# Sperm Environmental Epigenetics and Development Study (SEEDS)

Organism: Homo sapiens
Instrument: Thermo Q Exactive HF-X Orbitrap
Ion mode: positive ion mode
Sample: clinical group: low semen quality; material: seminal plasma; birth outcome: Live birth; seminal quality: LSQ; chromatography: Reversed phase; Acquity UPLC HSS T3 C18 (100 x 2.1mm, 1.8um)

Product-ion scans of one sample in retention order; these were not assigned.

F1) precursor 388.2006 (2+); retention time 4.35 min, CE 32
56.050 / 70; 70.065 / 70; 74.060 / 365; 83.060 / 148; 84.044 / 622; 86.096 / 321; 101.071 / 204; 102.055 / 83; 128.082 / 275; 129.066 / 553; 132.102 / 367; 140.070 / 129; 146.092 / 131; 168.065 / 84; 185.093 / 76; 195.077 / 125; 197.129 / 141; 203.103 / 332; 211.119 / 251; 212.103 / 239; 213.087 / 53; 223.072 / 55; 231.097 / 166; 239.114 / 280; 240.098 / 999; 242.150 / 128; 243.134 / 236; 257.124 / 181; 269.124 / 53; 308.159 / 64; 353.180 / 147; 354.167 / 139; 370.208 / 891; 371.193 / 179; 545.304 / 251; 674.354 / 57

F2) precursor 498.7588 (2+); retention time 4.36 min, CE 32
70.065 / 387; 72.081 / 639; 84.044 / 940; 84.081 / 876; 87.055 / 97; 97.751 / 76; 101.070 / 138; 102.055 / 428; 110.071 / 678; 129.102 / 436; 130.050 / 999; 147.077 / 232; 153.101 / 93; 156.077 / 270; 170.045 / 194; 171.150 / 361; 187.070 / 360; 195.080 / 155; 199.144 / 159; 226.158 / 99; 449.725 / 98; 452.073 / 86; 498.760 / 947; 604.607 / 94; 605.279 / 85; 610.276 / 117; 616.284 / 172; 621.962 / 149; 659.290 / 99; 669.327 / 113; 694.824 / 158; 695.307 / 105; 703.333 / 163; 798.394 / 161

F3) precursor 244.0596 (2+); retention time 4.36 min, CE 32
70.029 / 223; 70.065 / 77; 84.081 / 76; 85.028 / 127; 86.097 / 98; 88.039 / 999; 90.055 / 256; 149.547 / 162; 163.544 / 194; 166.088 / 65; 172.549 / 132; 173.038 / 57; 185.003 / 73; 185.539 / 197; 191.047 / 85; 198.054 / 113; 203.540 / 110; 212.053 / 115; 212.545 / 92; 221.056 / 80; 230.003 / 68; 231.007 / 115; 265.069 / 63; 266.059 / 63; 283.073 / 130; 284.071 / 172; 298.086 / 68; 309.052 / 96; 326.076 / 268; 327.067 / 63; 338.080 / 109; 343.056 / 71; 352.059 / 96; 370.069 / 167; 382.066 / 96; 398.066 / 187

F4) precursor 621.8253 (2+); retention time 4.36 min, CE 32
100.076 / 29; 105.066 / 21; 110.072 / 55; 112.087 / 17; 128.071 / 24; 129.102 / 94; 139.087 / 14; 145.097 / 50; 157.098 / 16; 167.082 / 19; 185.092 / 28; 193.097 / 17; 197.102 / 17; 210.124 / 22; 221.091 / 22; 235.091 / 17; 238.119 / 61; 256.130 / 14; 332.145 / 50; 494.264 / 48; 494.766 / 13; 557.307 / 14; 563.795 / 18; 611.307 / 20; 612.809 / 50; 613.301 / 23; 621.824 / 999; 658.351 / 58; 659.353 / 17; 670.333 / 14; 723.112 / 19; 723.366 / 33; 723.618 / 24; 786.435 / 19; 795.396 / 13; 987.525 / 32

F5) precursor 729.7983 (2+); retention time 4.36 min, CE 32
101.071 / 43; 129.102 / 83; 226.118 / 42; 390.213 / 44; 477.245 / 122; 564.196 / 44; 576.320 / 72; 579.253 / 75; 605.253 / 41; 614.270 / 55; 627.766 / 65; 636.768 / 85; 661.287 / 46; 668.289 / 46; 674.308 / 36; 676.298 / 96; 676.804 / 40; 677.286 / 91; 677.786 / 43; 686.282 / 41; 689.773 / 38; 692.285 / 41; 698.287 / 67; 698.786 / 55; 702.791 / 53; 703.282 / 74; 707.292 / 50; 707.813 / 38; 711.302 / 40; 711.786 / 108; 712.287 / 93; 714.791 / 36; 720.315 / 130; 720.792 / 484; 721.282 / 180; 729.801 / 999

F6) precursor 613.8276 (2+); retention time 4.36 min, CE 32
112.088 / 29; 129.102 / 527; 130.106 / 20; 139.086 / 29; 141.102 / 30; 148.060 / 26; 157.097 / 33; 168.113 / 23; 171.112 / 17; 185.092 / 53; 197.103 / 42; 198.125 / 23; 214.125 / 40; 216.134 / 30; 222.124 / 57; 235.092 / 42; 240.134 / 60; 279.145 / 25; 332.145 / 86; 354.177 / 17; 434.262 / 21; 494.265 / 31; 540.302 / 18; 549.306 / 24; 604.825 / 29; 605.320 / 24; 613.829 / 999; 658.352 / 66; 786.446 / 22; 867.516 / 16; 987.525 / 25

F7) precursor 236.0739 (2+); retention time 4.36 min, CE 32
59.266 / 114; 70.029 / 108; 73.047 / 106; 84.080 / 94; 86.096 / 552; 89.042 / 106; 90.055 / 228; 128.002 / 152; 148.112 / 473; 164.562 / 555; 173.567 / 180; 175.123 / 607; 178.560 / 175; 187.566 / 768; 188.066 / 113; 205.564 / 86; 206.557 / 212; 207.031 / 100; 207.069 / 608; 215.034 / 121; 222.980 / 103; 223.065 / 971; 225.081 / 83; 236.074 / 999; 241.084 / 326; 243.028 / 191; 259.095 / 395; 261.038 / 196; 271.025 / 128; 302.785 / 94; 310.107 / 267; 312.123 / 112; 328.120 / 245; 356.113 / 425; 357.114 / 96; 400.101 / 131

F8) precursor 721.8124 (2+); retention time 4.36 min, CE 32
110.072 / 40; 112.087 / 36; 116.071 / 44; 129.102 / 242; 141.103 / 34; 159.077 / 136; 201.124 / 244; 205.082 / 662; 229.117 / 72; 240.136 / 40; 386.228 / 33; 415.186 / 31; 433.195 / 238; 442.278 / 49; 505.792 / 999; 506.290 / 287; 571.261 / 63; 628.779 / 73; 629.284 / 34; 669.298 / 38; 704.318 / 40; 712.808 / 203; 713.301 / 94; 721.817 / 809; 1010.577 / 771; 1011.580 / 224

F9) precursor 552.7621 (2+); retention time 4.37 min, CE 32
84.044 / 384; 84.081 / 343; 101.071 / 410; 102.055 / 113; 110.072 / 257; 129.102 / 999; 130.049 / 234; 147.076 / 457; 157.097 / 107; 166.060 / 99; 187.108 / 76; 199.071 / 77; 216.098 / 82; 217.083 / 76; 222.124 / 82; 234.108 / 260; 237.136 / 118; 239.149 / 161; 240.135 / 167; 337.152 / 132; 355.161 / 308; 383.158 / 73; 465.245 / 95; 465.741 / 118; 474.247 / 74; 477.245 / 137; 519.603 / 89; 519.942 / 75; 543.771 / 70; 576.309 / 229; 691.334 / 239; 710.375 / 108; 710.875 / 99; 754.328 / 73; 819.430 / 126; 853.402 / 91

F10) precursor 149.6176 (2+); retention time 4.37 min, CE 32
55.935 / 155; 71.930 / 100; 82.066 / 457; 84.081 / 161; 84.949 / 105; 84.959 / 549; 89.073 / 999; 94.065 / 724; 103.089 / 997; 105.935 / 429; 106.991 / 157; 110.967 / 91; 111.023 / 295; 112.112 / 555; 121.010 / 126; 121.027 / 432; 125.002 / 142; 249.534 / 105

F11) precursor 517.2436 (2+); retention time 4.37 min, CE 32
72.081 / 874; 84.044 / 348; 84.081 / 453; 101.071 / 177; 102.055 / 342; 106.050 / 491; 112.087 / 110; 116.071 / 359; 124.040 / 238; 129.102 / 999; 141.066 / 675; 159.076 / 842; 187.072 / 646; 226.121 / 140; 239.150 / 151; 240.135 / 281; 244.130 / 170; 355.162 / 174; 372.189 / 113; 402.706 / 267; 411.719 / 123; 415.183 / 114; 445.256 / 148; 448.239 / 128; 450.723 / 430; 451.229 / 196; 468.258 / 356; 468.763 / 149; 508.269 / 331; 508.762 / 196; 576.299 / 139; 643.299 / 141; 681.821 / 149; 682.323 / 146; 847.408 / 202; 1010.570 / 184

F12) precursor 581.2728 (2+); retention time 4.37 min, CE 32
84.044 / 418; 84.081 / 195; 96.045 / 91; 101.071 / 176; 102.055 / 269; 124.039 / 131; 129.102 / 342; 130.050 / 640; 141.066 / 424; 145.061 / 98; 147.076 / 999; 159.077 / 567; 170.044 / 82; 187.072 / 364; 199.072 / 107; 216.099 / 92; 217.082 / 224; 226.119 / 141; 234.108 / 790; 239.151 / 139; 240.135 / 160; 244.130 / 120; 272.124 / 129; 355.161 / 174; 488.239 / 194; 488.739 / 95; 572.268 / 90; 576.297 / 169; 581.272 / 265; 687.334 / 82; 704.356 / 175; 742.364 / 89; 829.389 / 98; 928.439 / 188; 975.474 / 123; 1015.468 / 136

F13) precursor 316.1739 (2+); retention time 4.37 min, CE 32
55.055 / 91; 70.066 / 69; 72.081 / 999; 73.084 / 38; 102.055 / 68; 112.087 / 30; 115.086 / 42; 175.120 / 32; 183.113 / 77; 201.124 / 293; 229.118 / 95; 239.150 / 58; 274.188 / 81; 287.136 / 88; 316.176 / 47; 385.224 / 38; 403.230 / 447; 404.232 / 83; 514.260 / 49; 532.273 / 333; 533.276 / 76

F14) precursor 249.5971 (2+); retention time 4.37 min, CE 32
72.081 / 62; 84.045 / 138; 102.055 / 32; 154.058 / 154; 162.073 / 43; 163.063 / 100; 167.563 / 94; 171.079 / 90; 176.568 / 167; 184.584 / 58; 203.591 / 30; 212.597 / 96; 226.595 / 999; 227.096 / 175; 240.593 / 51; 249.597 / 377; 369.146 / 63

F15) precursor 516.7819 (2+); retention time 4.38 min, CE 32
72.081 / 70; 84.044 / 28; 84.081 / 36; 86.097 / 9; 101.071 / 12; 102.055 / 23; 106.050 / 36; 112.086 / 14; 116.071 / 43; 124.039 / 15; 129.103 / 86; 129.187 / 9; 141.066 / 59; 159.076 / 64; 187.072 / 44; 215.104 / 10; 226.119 / 18; 239.150 / 10; 240.134 / 21; 272.123 / 9; 402.715 / 26; 411.714 / 11; 424.210 / 13; 448.242 / 11; 450.730 / 50; 468.251 / 40; 468.752 / 16; 507.768 / 12; 508.271 / 37; 516.782 / 999; 643.298 / 12; 681.844 / 25; 682.321 / 12; 742.372 / 12; 847.424 / 15; 1010.555 / 20

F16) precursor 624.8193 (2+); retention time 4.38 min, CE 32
110.071 / 7; 129.102 / 50; 138.055 / 9; 156.189 / 9; 156.222 / 5; 222.124 / 6; 240.134 / 8; 332.146 / 6; 354.124 / 15; 467.212 / 7; 542.290 / 5; 551.294 / 5; 551.786 / 9; 560.298 / 81; 560.801 / 36; 607.303 / 6; 609.815 / 6; 615.813 / 22; 616.308 / 42; 616.803 / 16; 624.820 / 999; 663.308 / 5; 759.391 / 7; 782.414 / 6; 872.479 / 10; 1226.644 / 7

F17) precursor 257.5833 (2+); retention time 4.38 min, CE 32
55.055 / 62; 56.050 / 55; 72.081 / 639; 84.045 / 999; 84.081 / 54; 87.055 / 55; 102.055 / 817; 104.107 / 217; 129.102 / 61; 130.050 / 157; 148.061 / 56; 158.985 / 94; 162.044 / 177; 170.060 / 79; 171.049 / 836; 171.550 / 127; 184.553 / 195; 185.046 / 179; 199.017 / 149; 205.578 / 639; 206.079 / 146; 220.583 / 246; 234.082 / 60; 234.581 / 436; 235.082 / 76; 240.044 / 180; 257.583 / 65; 282.054 / 69; 322.085 / 204; 339.112 / 565; 340.101 / 128; 341.090 / 271; 367.104 / 215; 368.098 / 52; 369.085 / 108; 385.118 / 131

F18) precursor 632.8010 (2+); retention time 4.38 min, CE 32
129.103 / 48; 326.147 / 13; 371.202 / 15; 374.670 / 12; 409.150 / 12; 520.751 / 11; 529.264 / 26; 529.761 / 13; 535.266 / 20; 535.764 / 22; 538.268 / 26; 544.269 / 44; 544.771 / 24; 553.274 / 39; 553.776 / 15; 559.274 / 18; 559.777 / 15; 568.280 / 52; 568.777 / 24; 593.786 / 26; 594.284 / 15; 599.790 / 16; 600.284 / 21; 602.791 / 24; 603.280 / 12; 608.793 / 63; 609.287 / 40; 614.792 / 22; 615.284 / 23; 617.798 / 88; 618.293 / 39; 623.798 / 123; 624.294 / 79; 624.795 / 14; 632.803 / 999; 1226.646 / 12

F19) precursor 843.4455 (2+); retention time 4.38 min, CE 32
127.087 / 40; 129.102 / 115; 136.282 / 35; 141.102 / 57; 148.061 / 87; 169.097 / 59; 186.124 / 430; 214.119 / 378; 247.129 / 423; 248.132 / 34; 313.187 / 279; 314.191 / 35; 460.240 / 364; 461.243 / 61; 613.829 / 366; 614.328 / 192; 614.826 / 41; 1226.655 / 999; 1227.638 / 531; 1228.616 / 107

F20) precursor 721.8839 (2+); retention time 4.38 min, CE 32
110.071 / 55; 116.070 / 48; 129.102 / 353; 139.085 / 47; 159.078 / 127; 201.123 / 270; 205.082 / 706; 206.086 / 95; 229.115 / 55; 318.576 / 44; 415.183 / 41; 433.194 / 249; 442.280 / 74; 505.792 / 999; 506.292 / 486; 506.799 / 96; 712.800 / 91; 713.813 / 54; 1010.580 / 789; 1011.586 / 298; 1012.559 / 62; 1151.567 / 48

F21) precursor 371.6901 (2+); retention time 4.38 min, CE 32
70.065 / 159; 72.081 / 312; 83.061 / 58; 84.044 / 286; 84.081 / 579; 86.096 / 155; 101.789 / 60; 110.073 / 72; 116.071 / 109; 118.086 / 66; 127.051 / 77; 128.108 / 77; 129.067 / 203; 129.102 / 999; 129.619 / 53; 130.106 / 94; 132.102 / 123; 139.089 / 73; 212.106 / 120; 216.218 / 59; 222.124 / 154; 223.111 / 62; 226.116 / 377; 240.094 / 185; 240.135 / 246; 243.133 / 114; 302.767 / 63; 337.531 / 74; 354.173 / 78; 358.831 / 63; 366.877 / 88

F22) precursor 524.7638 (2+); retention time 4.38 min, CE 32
84.044 / 18; 84.081 / 60; 110.072 / 36; 112.088 / 33; 129.102 / 60; 193.134 / 18; 197.103 / 17; 278.081 / 18; 326.151 / 48; 365.668 / 19; 374.677 / 52; 380.672 / 20; 387.175 / 19; 387.686 / 24; 389.681 / 19; 410.692 / 18; 412.153 / 31; 429.718 / 26; 443.223 / 23; 444.725 / 17; 452.225 / 19; 452.722 / 19; 458.228 / 25; 466.174 / 18; 467.237 / 38; 467.730 / 26; 500.750 / 24; 501.249 / 28; 509.758 / 113; 510.256 / 51; 515.759 / 112; 516.256 / 79; 516.755 / 17; 524.765 / 999; 651.286 / 24; 1010.569 / 21

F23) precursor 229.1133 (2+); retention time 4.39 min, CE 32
70.065 / 75; 72.081 / 96; 84.081 / 32; 86.097 / 145; 103.054 / 36; 110.071 / 139; 116.071 / 258; 120.061 / 34; 120.081 / 999; 121.084 / 54; 166.060 / 70; 207.124 / 33; 213.098 / 226; 223.082 / 109; 230.997 / 33; 235.118 / 145; 292.140 / 70; 310.151 / 104

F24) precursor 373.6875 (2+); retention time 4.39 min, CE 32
70.065 / 935; 72.081 / 547; 78.826 / 135; 83.358 / 127; 84.044 / 365; 84.081 / 999; 86.096 / 376; 102.055 / 243; 110.071 / 286; 116.071 / 227; 129.103 / 857; 136.076 / 365; 211.143 / 217; 225.608 / 120; 241.137 / 113; 260.124 / 379; 367.190 / 152; 367.536 / 269; 367.858 / 129; 438.852 / 150; 573.750 / 139

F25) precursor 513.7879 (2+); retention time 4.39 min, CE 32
84.044 / 42; 84.081 / 108; 86.096 / 30; 100.076 / 30; 110.072 / 42; 112.087 / 42; 116.070 / 86; 128.071 / 37; 129.103 / 235; 145.097 / 82; 158.985 / 44; 197.104 / 40; 238.119 / 65; 240.045 / 34; 258.052 / 35; 267.055 / 36; 322.087 / 47; 339.105 / 46; 340.097 / 31; 357.123 / 33; 367.105 / 190; 369.079 / 35; 381.099 / 34; 385.120 / 67; 386.230 / 74; 400.207 / 33; 408.135 / 32; 410.149 / 92; 429.259 / 60; 442.276 / 133; 456.260 / 32; 486.163 / 32; 496.139 / 82; 497.130 / 36; 513.788 / 999; 771.441 / 46

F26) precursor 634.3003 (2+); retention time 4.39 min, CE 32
101.071 / 60; 102.055 / 219; 110.071 / 246; 129.067 / 42; 129.102 / 104; 130.050 / 118; 140.071 / 64; 147.077 / 123; 167.084 / 27; 185.092 / 37; 186.124 / 73; 195.085 / 100; 213.087 / 46; 217.082 / 35; 234.108 / 125; 240.098 / 56; 241.082 / 92; 251.151 / 31; 258.108 / 43; 259.094 / 61; 323.182 / 54; 324.118 / 43; 342.130 / 59; 362.200 / 44; 369.138 / 23; 419.224 / 120; 471.173 / 64; 556.285 / 146; 557.290 / 34; 599.232 / 48; 625.296 / 61; 625.794 / 74; 626.292 / 42; 634.301 / 999; 669.371 / 34; 849.373 / 37

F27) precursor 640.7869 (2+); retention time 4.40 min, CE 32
112.087 / 39; 129.102 / 257; 197.102 / 54; 222.124 / 45; 240.135 / 77; 294.054 / 61; 312.062 / 70; 371.203 / 96; 372.188 / 64; 425.120 / 45; 439.210 / 69; 537.255 / 44; 543.252 / 46; 552.255 / 49; 558.772 / 112; 559.270 / 50; 564.773 / 86; 565.269 / 41; 573.778 / 138; 574.276 / 81; 576.263 / 39; 588.783 / 68; 607.773 / 69; 610.276 / 52; 616.275 / 114; 616.774 / 208; 617.276 / 105; 622.777 / 142; 623.277 / 89; 625.280 / 152; 625.782 / 188; 626.277 / 84; 631.292 / 85; 631.783 / 476; 632.281 / 238; 640.788 / 999

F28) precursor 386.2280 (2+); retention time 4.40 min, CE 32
60.045 / 71; 70.065 / 89; 84.081 / 209; 86.097 / 51; 87.055 / 83; 99.055 / 22; 112.088 / 28; 115.050 / 61; 116.071 / 217; 129.102 / 468; 130.105 / 17; 156.076 / 17; 197.103 / 112; 198.126 / 33; 214.129 / 76; 216.135 / 41; 229.156 / 30; 272.154 / 36; 277.179 / 44; 285.690 / 53; 310.187 / 17; 314.699 / 30; 320.200 / 30; 328.695 / 21; 329.205 / 79; 329.705 / 22; 337.705 / 37; 345.226 / 23; 357.713 / 44; 368.708 / 19; 377.222 / 75; 377.721 / 37; 386.227 / 999; 442.278 / 314; 443.276 / 55; 570.371 / 41

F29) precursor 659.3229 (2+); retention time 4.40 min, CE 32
115.087 / 115; 129.102 / 390; 140.082 / 112; 145.061 / 175; 145.097 / 109; 155.082 / 105; 157.098 / 324; 167.082 / 136; 172.109 / 105; 185.092 / 431; 186.090 / 163; 193.083 / 136; 197.103 / 999; 198.106 / 233; 214.129 / 626; 215.133 / 151; 235.092 / 205; 240.133 / 177; 299.225 / 121; 327.217 / 142; 329.145 / 112; 332.145 / 558; 333.148 / 225; 434.188 / 783; 435.189 / 130; 508.778 / 120; 529.313 / 135; 530.310 / 152; 566.291 / 117; 585.300 / 211; 606.306 / 130; 641.326 / 145; 649.817 / 141; 650.324 / 134; 883.464 / 405; 884.466 / 141

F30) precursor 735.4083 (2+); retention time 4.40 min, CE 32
112.279 / 31; 129.102 / 103; 141.103 / 48; 148.061 / 60; 169.097 / 52; 186.089 / 31; 186.124 / 327; 214.118 / 301; 247.129 / 341; 313.187 / 225; 460.239 / 265; 505.788 / 99; 506.292 / 32; 524.756 / 52; 913.521 / 36; 1010.577 / 999; 1011.576 / 290

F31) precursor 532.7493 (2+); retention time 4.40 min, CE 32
84.044 / 86; 84.081 / 271; 86.096 / 167; 110.072 / 294; 112.087 / 80; 116.071 / 128; 126.055 / 108; 129.102 / 437; 138.053 / 100; 144.066 / 105; 186.079 / 93; 197.103 / 97; 201.124 / 260; 240.134 / 114; 312.064 / 95; 371.207 / 101; 404.181 / 78; 413.188 / 90; 442.282 / 173; 466.215 / 83; 467.215 / 75; 475.218 / 121; 508.740 / 148; 509.240 / 92; 514.738 / 243; 515.235 / 144; 517.249 / 117; 517.749 / 193; 518.249 / 129; 523.246 / 115; 523.745 / 711; 524.246 / 363; 532.752 / 999; 551.328 / 79; 588.333 / 92; 767.425 / 80

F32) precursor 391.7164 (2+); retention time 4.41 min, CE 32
70.065 / 328; 84.045 / 82; 84.081 / 497; 86.096 / 58; 112.087 / 188; 115.087 / 62; 116.070 / 163; 129.102 / 932; 130.105 / 47; 149.023 / 195; 195.113 / 39; 197.104 / 115; 214.128 / 73; 222.123 / 70; 223.107 / 41; 240.134 / 97; 272.153 / 37; 359.532 / 64; 359.869 / 41; 363.532 / 193; 363.867 / 97; 367.533 / 59; 370.707 / 70; 373.535 / 114; 373.870 / 104; 374.202 / 37; 377.724 / 78; 379.540 / 159; 379.876 / 66; 382.711 / 42; 385.544 / 96; 385.879 / 41; 391.717 / 999; 425.228 / 45; 442.275 / 125; 543.298 / 72

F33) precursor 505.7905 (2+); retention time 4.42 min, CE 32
70.065 / 25; 84.081 / 127; 86.096 / 13; 112.088 / 11; 116.071 / 77; 129.102 / 319; 130.106 / 14; 139.086 / 17; 141.103 / 14; 168.114 / 12; 197.104 / 24; 198.124 / 14; 214.125 / 22; 216.135 / 15; 222.124 / 31; 229.156 / 11; 240.135 / 36; 279.145 / 12; 386.225 / 45; 386.729 / 11; 391.716 / 27; 434.256 / 36; 442.280 / 70; 443.279 / 13; 448.257 / 46; 448.760 / 12; 457.264 / 24; 496.789 / 26; 497.280 / 24; 505.791 / 999; 569.306 / 11; 570.364 / 26; 657.402 / 15; 714.433 / 18; 771.439 / 44; 772.451 / 17

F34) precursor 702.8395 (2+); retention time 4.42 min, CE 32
110.071 / 999; 111.074 / 67; 129.103 / 335; 136.076 / 244; 159.076 / 61; 164.118 / 72; 166.062 / 227; 186.122 / 89; 209.140 / 136; 228.112 / 161; 237.135 / 76; 253.092 / 80; 257.158 / 58; 273.133 / 179; 284.102 / 287; 292.129 / 70; 301.129 / 727; 302.132 / 114; 400.198 / 133; 645.814 / 120; 646.312 / 69; 647.969 / 186; 648.300 / 185; 648.625 / 76; 696.319 / 59; 696.641 / 95; 696.978 / 80; 795.848 / 69; 796.354 / 58; 853.382 / 144; 853.883 / 144; 894.399 / 59; 895.877 / 81; 902.907 / 350; 903.408 / 310; 903.907 / 133

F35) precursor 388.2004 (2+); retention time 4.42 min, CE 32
70.065 / 645; 71.520 / 99; 84.044 / 999; 84.081 / 203; 86.096 / 547; 90.055 / 294; 93.812 / 101; 102.055 / 422; 112.088 / 243; 113.070 / 104; 115.086 / 349; 129.067 / 149; 129.103 / 347; 132.102 / 147; 141.234 / 115; 175.120 / 177; 195.077 / 138; 202.125 / 321; 258.664 / 191; 288.200 / 209; 313.662 / 193; 322.162 / 333; 322.657 / 188; 323.187 / 200; 331.166 / 843; 331.669 / 504; 341.167 / 123; 358.167 / 113; 369.695 / 133; 370.199 / 222; 378.703 / 811; 379.203 / 565; 379.701 / 123; 475.141 / 115

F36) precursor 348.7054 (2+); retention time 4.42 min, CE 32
84.081 / 44; 86.096 / 999; 87.100 / 36; 110.071 / 414; 129.102 / 56; 147.113 / 46; 156.077 / 67; 164.082 / 31; 229.119 / 40; 251.151 / 43; 266.160 / 87; 284.171 / 108; 339.703 / 36; 348.706 / 229; 409.221 / 37; 437.215 / 51; 468.292 / 64; 565.304 / 30; 583.322 / 219; 584.327 / 62

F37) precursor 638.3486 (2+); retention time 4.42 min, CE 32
105.066 / 151; 129.102 / 432; 130.050 / 69; 147.077 / 85; 171.113 / 22; 181.061 / 54; 186.124 / 111; 199.071 / 54; 216.098 / 185; 217.080 / 42; 231.098 / 19; 234.109 / 110; 240.135 / 49; 257.161 / 35; 299.134 / 34; 317.145 / 33; 344.195 / 22; 362.203 / 23; 419.226 / 54; 428.171 / 20; 446.185 / 19; 472.272 / 18; 490.263 / 63; 530.803 / 18; 556.311 / 20; 565.314 / 34; 589.329 / 39; 629.344 / 50; 629.843 / 38; 638.350 / 999; 669.367 / 18; 687.361 / 36; 702.411 / 23; 786.436 / 30; 857.469 / 22; 1042.580 / 17

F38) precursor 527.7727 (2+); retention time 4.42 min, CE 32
84.044 / 67; 84.081 / 23; 110.071 / 246; 119.049 / 21; 129.102 / 27; 136.076 / 131; 138.051 / 46; 165.054 / 26; 166.061 / 29; 182.081 / 40; 201.124 / 21; 209.140 / 29; 228.115 / 32; 253.092 / 15; 273.133 / 35; 284.102 / 35; 301.129 / 91; 302.130 / 17; 470.243 / 23; 479.252 / 21; 486.477 / 21; 486.732 / 17; 512.767 / 63; 513.275 / 38; 518.760 / 54; 519.256 / 58; 519.765 / 19; 522.739 / 18; 522.993 / 17; 527.774 / 999; 602.621 / 16; 648.302 / 17; 732.376 / 16; 762.383 / 25; 1015.543 / 22; 1032.577 / 32

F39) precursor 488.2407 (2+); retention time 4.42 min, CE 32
70.029 / 143; 72.081 / 999; 84.044 / 366; 84.081 / 222; 101.071 / 252; 102.055 / 92; 127.050 / 57; 129.102 / 344; 130.050 / 666; 145.061 / 114; 147.077 / 955; 173.056 / 145; 187.107 / 54; 199.072 / 105; 216.098 / 75; 217.082 / 186; 222.123 / 56; 226.119 / 205; 227.102 / 88; 234.109 / 476; 239.150 / 124; 240.134 / 139; 244.130 / 192; 254.113 / 63; 272.124 / 156; 355.162 / 118; 372.188 / 58; 400.182 / 56; 402.218 / 59; 488.242 / 84; 576.300 / 123; 643.307 / 68; 687.332 / 53; 704.359 / 134; 742.374 / 114; 829.409 / 87

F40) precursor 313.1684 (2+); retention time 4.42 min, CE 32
56.050 / 60; 70.065 / 135; 72.081 / 56; 74.060 / 366; 84.044 / 79; 84.081 / 76; 86.097 / 59; 91.054 / 136; 110.071 / 300; 116.071 / 40; 127.087 / 31; 129.103 / 69; 136.076 / 95; 149.023 / 64; 161.093 / 93; 165.053 / 34; 180.088 / 729; 180.124 / 34; 181.091 / 999; 182.082 / 43; 186.123 / 114; 187.108 / 174; 189.088 / 31; 214.120 / 62; 234.123 / 37; 251.151 / 104; 254.150 / 38; 281.052 / 172; 283.032 / 60; 297.045 / 34; 299.061 / 758; 299.142 / 32; 320.175 / 55; 338.180 / 122; 524.284 / 53
